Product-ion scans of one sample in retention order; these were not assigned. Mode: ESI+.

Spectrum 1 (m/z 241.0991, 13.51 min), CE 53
m/z|I(rel)
69.058|14
83.068|15
117.066|17
127.013|98
128.016|100
129.065|15
130.073|18
241.101|41

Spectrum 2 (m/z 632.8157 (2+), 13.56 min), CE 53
m/z|I(rel)
88.040|42
98.024|15
98.097|16
112.076|29
129.102|69
130.087|59
175.109|15
203.901|15
589.292|15
634.323|100

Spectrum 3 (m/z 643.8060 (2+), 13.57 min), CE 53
m/z|I(rel)
91.949|54
91.954|23
130.086|39
209.381|24
306.415|25
465.157|23
483.068|27
643.812|100
1154.616|26
1169.578|25

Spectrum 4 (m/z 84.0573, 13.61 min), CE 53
m/z|I(rel)
54.810|18
56.050|100
58.425|17
62.747|20

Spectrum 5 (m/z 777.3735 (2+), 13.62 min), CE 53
m/z|I(rel)
120.081|32
171.077|6
172.822|5
175.120|7
270.021|5
288.203|13
307.050|5
760.050|7
777.378|100
1272.515|6

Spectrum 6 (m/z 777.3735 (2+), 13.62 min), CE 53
m/z|I(rel)
120.081|85
159.077|22
175.119|16
288.205|14
477.004|14
703.784|15
755.889|13
777.376|100
838.369|14
848.011|16

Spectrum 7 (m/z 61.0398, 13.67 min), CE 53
m/z|I(rel)
61.040|100
61.085|1

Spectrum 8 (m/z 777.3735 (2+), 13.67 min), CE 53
m/z|I(rel)
120.081|100
175.119|20
208.298|19
333.535|20
459.462|23
642.879|26
778.885|64
922.610|25
1056.447|28
1140.393|28

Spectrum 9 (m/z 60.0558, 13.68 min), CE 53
m/z|I(rel)
60.056|100
60.081|17

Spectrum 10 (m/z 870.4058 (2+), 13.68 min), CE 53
m/z|I(rel)
120.081|23
216.836|8
361.886|11
607.590|13
636.336|12
870.408|100
909.442|14

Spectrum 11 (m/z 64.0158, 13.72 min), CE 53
m/z|I(rel)
50.495|67
51.475|71
52.255|72
52.953|61
54.446|64
54.915|59
55.585|72
58.938|60
60.833|66
64.019|100

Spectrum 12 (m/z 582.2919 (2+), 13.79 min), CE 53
m/z|I(rel)
84.081|100
86.097|38
129.102|23
139.570|16
172.668|14
211.948|16
315.476|15
558.647|17
582.294|48
843.476|16

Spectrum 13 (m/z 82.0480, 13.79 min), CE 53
m/z|I(rel)
55.038|100

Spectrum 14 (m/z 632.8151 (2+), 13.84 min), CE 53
m/z|I(rel)
88.040|14
98.060|15
112.076|23
129.103|54
130.086|42
216.575|12
579.284|14
632.819|100
856.157|14
1062.490|21

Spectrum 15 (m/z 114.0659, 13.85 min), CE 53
m/z|I(rel)
68.050|17
114.067|100

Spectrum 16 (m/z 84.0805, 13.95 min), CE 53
m/z|I(rel)
56.050|51
84.081|100

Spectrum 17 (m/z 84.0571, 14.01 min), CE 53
m/z|I(rel)
56.050|100

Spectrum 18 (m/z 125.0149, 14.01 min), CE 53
m/z|I(rel)
84.045|36
125.016|100

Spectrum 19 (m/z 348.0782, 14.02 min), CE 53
m/z|I(rel)
52.368|45
61.279|42
69.327|51
79.362|41
85.466|56
87.096|55
110.982|49
116.625|48
280.092|100
284.476|63

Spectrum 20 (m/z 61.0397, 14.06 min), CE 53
m/z|I(rel)
51.840|2
54.224|1
61.040|100

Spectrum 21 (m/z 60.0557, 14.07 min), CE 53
m/z|I(rel)
60.045|15
60.056|100
60.081|20

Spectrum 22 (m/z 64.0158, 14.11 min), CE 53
m/z|I(rel)
64.019|100
64.124|82

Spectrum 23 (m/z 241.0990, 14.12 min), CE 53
m/z|I(rel)
87.040|12
127.013|100
128.016|84
223.090|21
241.101|26

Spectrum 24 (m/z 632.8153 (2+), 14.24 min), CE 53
m/z|I(rel)
101.195|48
103.428|47
108.011|47
130.087|81
191.922|52
197.328|47
222.200|50
352.840|60
397.968|54
632.818|100

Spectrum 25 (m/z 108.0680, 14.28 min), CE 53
m/z|I(rel)
55.330|80
57.713|83
69.317|86
72.624|98
88.704|98
100.548|100

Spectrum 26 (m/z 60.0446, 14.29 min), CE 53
m/z|I(rel)
60.056|100
60.081|14

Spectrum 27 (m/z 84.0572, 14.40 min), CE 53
m/z|I(rel)
53.013|18
56.050|100
74.912|19

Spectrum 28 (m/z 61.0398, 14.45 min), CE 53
m/z|I(rel)
51.318|1
61.040|100

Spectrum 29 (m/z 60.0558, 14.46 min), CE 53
m/z|I(rel)
60.056|100
60.081|14

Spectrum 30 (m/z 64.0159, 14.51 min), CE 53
m/z|I(rel)
54.584|66
60.936|59
64.019|100

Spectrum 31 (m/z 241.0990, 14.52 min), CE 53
m/z|I(rel)
59.955|10
63.057|10
79.883|10
90.042|16
97.927|12
127.013|100
128.016|75
129.066|15
130.074|11
241.101|44

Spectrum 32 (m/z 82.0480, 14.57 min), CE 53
m/z|I(rel)
67.809|100

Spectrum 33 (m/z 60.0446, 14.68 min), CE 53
m/z|I(rel)
60.056|100
60.081|14

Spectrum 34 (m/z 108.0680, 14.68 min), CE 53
m/z|I(rel)
54.801|88
57.392|81
58.194|91
85.281|100

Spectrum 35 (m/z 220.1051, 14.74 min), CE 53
m/z|I(rel)
55.935|31
57.017|23
58.036|23
125.016|53
133.038|50
146.069|100
220.107|62

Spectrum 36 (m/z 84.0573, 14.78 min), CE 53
m/z|I(rel)
56.050|100

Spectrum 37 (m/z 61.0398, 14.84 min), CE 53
m/z|I(rel)
61.040|100
61.085|2

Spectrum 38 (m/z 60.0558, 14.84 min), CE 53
m/z|I(rel)
60.056|100
60.081|14

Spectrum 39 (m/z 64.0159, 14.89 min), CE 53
m/z|I(rel)
61.644|76
64.019|100

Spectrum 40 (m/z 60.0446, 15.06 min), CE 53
m/z|I(rel)
60.045|13
60.056|100
60.081|16

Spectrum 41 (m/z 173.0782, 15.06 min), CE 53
m/z|I(rel)
53.653|18
54.913|19
61.865|19
62.664|20
69.799|19
77.818|24
86.097|100
106.549|21
169.480|21
173.079|50

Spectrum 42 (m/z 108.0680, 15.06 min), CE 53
m/z|I(rel)
61.283|92
62.798|81
64.021|96
81.686|85
94.331|100

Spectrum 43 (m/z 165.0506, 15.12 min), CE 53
m/z|I(rel)
50.958|71
52.199|72
52.202|89
55.112|77
58.756|88
62.170|72
65.114|83
81.751|76
132.152|83
139.756|100

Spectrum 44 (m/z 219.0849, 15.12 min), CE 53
m/z|I(rel)
55.259|40
56.050|53
79.005|43
80.591|44
84.081|100
110.269|51
133.748|47
148.411|52

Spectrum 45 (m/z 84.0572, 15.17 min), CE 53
m/z|I(rel)
56.050|100
57.070|22

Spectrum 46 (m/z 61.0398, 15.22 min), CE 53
m/z|I(rel)
51.958|1
54.269|1
61.040|100

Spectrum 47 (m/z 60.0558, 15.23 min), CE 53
m/z|I(rel)
60.045|14
60.056|100
60.081|15

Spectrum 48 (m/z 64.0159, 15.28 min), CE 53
m/z|I(rel)
54.112|78
55.958|65
61.304|72
64.018|100

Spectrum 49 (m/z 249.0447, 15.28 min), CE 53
m/z|I(rel)
58.028|13
61.002|20
77.010|100
77.028|75
79.025|10
100.023|9
124.019|40
126.035|15
155.991|24
249.046|29

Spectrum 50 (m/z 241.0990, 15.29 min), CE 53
m/z|I(rel)
58.996|15
74.006|82
74.024|67
120.012|43
122.027|13
127.013|100
128.016|76
151.984|18
206.078|13
241.098|20

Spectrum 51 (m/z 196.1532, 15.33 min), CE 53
m/z|I(rel)
60.057|20
72.071|14
72.937|43
90.095|100
90.948|15
92.110|7
113.964|11
137.104|15
149.132|19
196.154|27

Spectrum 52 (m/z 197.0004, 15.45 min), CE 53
m/z|I(rel)
51.876|32
53.251|35
72.937|100
78.805|30
80.000|31
80.601|37

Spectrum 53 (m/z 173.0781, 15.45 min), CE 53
m/z|I(rel)
56.064|18
86.097|100
111.984|19
173.079|31

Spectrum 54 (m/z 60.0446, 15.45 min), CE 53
m/z|I(rel)
60.045|13
60.056|100
60.081|15

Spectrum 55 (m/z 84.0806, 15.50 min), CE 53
m/z|I(rel)
56.050|69
84.081|100

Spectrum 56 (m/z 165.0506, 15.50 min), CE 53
m/z|I(rel)
68.256|92
77.515|81
81.737|86
93.360|100
99.304|89

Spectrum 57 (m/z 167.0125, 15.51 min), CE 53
m/z|I(rel)
51.824|85
54.031|77
57.466|100
153.296|94

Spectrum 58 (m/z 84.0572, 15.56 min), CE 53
m/z|I(rel)
51.669|16
54.874|17
56.050|100
79.287|22

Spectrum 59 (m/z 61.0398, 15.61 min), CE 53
m/z|I(rel)
55.470|1
61.040|100

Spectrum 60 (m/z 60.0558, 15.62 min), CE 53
m/z|I(rel)
60.045|14
60.056|100
60.081|19

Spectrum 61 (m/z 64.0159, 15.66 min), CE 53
m/z|I(rel)
54.981|94
55.618|94
60.154|100

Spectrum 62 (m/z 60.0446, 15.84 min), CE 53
m/z|I(rel)
60.045|17
60.056|100
60.081|19

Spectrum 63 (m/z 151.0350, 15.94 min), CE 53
m/z|I(rel)
51.494|81
57.138|69
62.378|81
63.997|79
64.209|92
90.109|97
91.949|95
93.330|97
135.667|100

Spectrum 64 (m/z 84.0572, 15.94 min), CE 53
m/z|I(rel)
56.050|100
76.714|20

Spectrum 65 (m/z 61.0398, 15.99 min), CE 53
m/z|I(rel)
61.040|100
61.084|2

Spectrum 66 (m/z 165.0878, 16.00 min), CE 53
m/z|I(rel)
60.057|26
73.060|3
87.053|9
88.060|20
89.068|40
100.056|24
118.080|100
165.089|11

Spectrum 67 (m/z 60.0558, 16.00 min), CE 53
m/z|I(rel)
60.045|16
60.056|100
60.081|19

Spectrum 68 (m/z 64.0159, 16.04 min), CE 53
m/z|I(rel)
64.018|100

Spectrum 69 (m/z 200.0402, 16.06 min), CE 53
m/z|I(rel)
53.901|41
84.973|45
97.886|51
200.042|100

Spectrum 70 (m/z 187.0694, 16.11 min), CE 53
m/z|I(rel)
55.950|65
68.724|82
85.849|84
90.648|71
117.736|83
187.070|100

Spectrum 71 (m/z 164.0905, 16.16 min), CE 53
m/z|I(rel)
60.057|48
88.060|29
88.065|42
88.071|18
89.068|75
99.053|30
100.056|32
117.076|85
117.083|45
118.079|100

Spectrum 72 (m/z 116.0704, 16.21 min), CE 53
m/z|I(rel)
70.065|100
71.013|3
116.071|12

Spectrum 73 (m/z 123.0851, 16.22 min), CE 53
m/z|I(rel)
51.924|26
56.050|51
68.050|26
80.050|57
83.061|100
96.044|45

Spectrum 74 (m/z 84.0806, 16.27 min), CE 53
m/z|I(rel)
56.050|44
84.081|100

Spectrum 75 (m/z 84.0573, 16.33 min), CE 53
m/z|I(rel)
56.050|100
71.758|8
75.122|7

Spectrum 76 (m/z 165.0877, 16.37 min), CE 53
m/z|I(rel)
60.057|33
73.060|5
87.052|15
88.060|27
89.068|73
100.056|39
102.072|10
118.080|100
165.089|17

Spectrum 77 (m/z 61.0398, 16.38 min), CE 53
m/z|I(rel)
61.040|100
61.085|3

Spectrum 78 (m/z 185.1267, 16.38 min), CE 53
m/z|I(rel)
64.050|14
75.076|100
122.085|9
138.106|4
185.128|15

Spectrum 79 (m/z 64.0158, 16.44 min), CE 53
m/z|I(rel)
61.966|83
64.019|100

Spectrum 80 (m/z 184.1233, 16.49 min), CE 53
m/z|I(rel)
64.050|25
74.072|100
74.079|23
75.076|92
115.119|3
121.081|8
122.085|5
137.102|4
184.124|21

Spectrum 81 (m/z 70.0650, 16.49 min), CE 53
m/z|I(rel)
68.050|2
70.065|100

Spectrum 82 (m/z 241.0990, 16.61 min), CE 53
m/z|I(rel)
56.023|11
89.039|13
91.949|12
114.096|13
127.013|91
128.016|100
129.066|22
134.122|13
183.844|13
241.101|34

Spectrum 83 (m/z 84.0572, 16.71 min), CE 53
m/z|I(rel)
55.055|14
56.050|100

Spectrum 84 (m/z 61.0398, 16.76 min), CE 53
m/z|I(rel)
61.040|100

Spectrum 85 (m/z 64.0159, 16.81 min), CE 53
m/z|I(rel)
59.767|100
61.400|92

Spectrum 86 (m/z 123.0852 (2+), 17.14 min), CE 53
m/z|I(rel)
67.051|1
68.058|2
69.064|1
80.050|7
95.061|1
95.069|8
96.045|2
96.075|6
123.086|100
157.874|1

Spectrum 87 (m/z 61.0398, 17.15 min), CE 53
m/z|I(rel)
61.040|100

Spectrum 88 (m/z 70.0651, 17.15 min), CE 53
m/z|I(rel)
68.050|2
70.065|100

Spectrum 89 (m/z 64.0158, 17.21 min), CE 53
m/z|I(rel)
52.897|100

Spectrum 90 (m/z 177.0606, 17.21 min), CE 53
m/z|I(rel)
59.349|78
92.098|89
101.457|95
144.359|100

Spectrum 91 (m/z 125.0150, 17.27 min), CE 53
m/z|I(rel)
56.050|23
84.044|32
84.081|34
89.039|29
95.061|29
96.069|40
97.076|30
125.016|100

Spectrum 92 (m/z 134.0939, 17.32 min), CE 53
m/z|I(rel)
70.065|38
71.069|100
117.074|16

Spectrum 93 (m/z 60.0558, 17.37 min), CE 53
m/z|I(rel)
60.045|22
60.056|100
60.081|29

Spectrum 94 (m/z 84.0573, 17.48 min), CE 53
m/z|I(rel)
55.055|13
56.050|100
71.057|8
78.879|10

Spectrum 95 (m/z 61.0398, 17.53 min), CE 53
m/z|I(rel)
57.247|1
61.040|100

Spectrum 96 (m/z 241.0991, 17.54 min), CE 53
m/z|I(rel)
127.013|100
128.016|92
182.062|18
241.100|43

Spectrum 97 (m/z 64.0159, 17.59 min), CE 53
m/z|I(rel)
54.853|84
56.705|90
57.055|100
60.166|78
60.891|83

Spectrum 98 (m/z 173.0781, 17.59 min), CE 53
m/z|I(rel)
63.059|19
71.082|17
86.097|100
89.956|20
173.079|31

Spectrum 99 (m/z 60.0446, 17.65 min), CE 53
m/z|I(rel)
60.045|16
60.056|100
60.081|18

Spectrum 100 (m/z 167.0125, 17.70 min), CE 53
m/z|I(rel)
113.960|30
126.019|100
153.096|34
161.116|35

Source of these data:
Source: Rattus norvegicus
Instrument: Thermo Q Exactive Orbitrap
Material: serum
Time: 3 weeks treatment
Dose: 15 mg/kg/day
Health: control (group housed)
Treatment: fluoxetine
Run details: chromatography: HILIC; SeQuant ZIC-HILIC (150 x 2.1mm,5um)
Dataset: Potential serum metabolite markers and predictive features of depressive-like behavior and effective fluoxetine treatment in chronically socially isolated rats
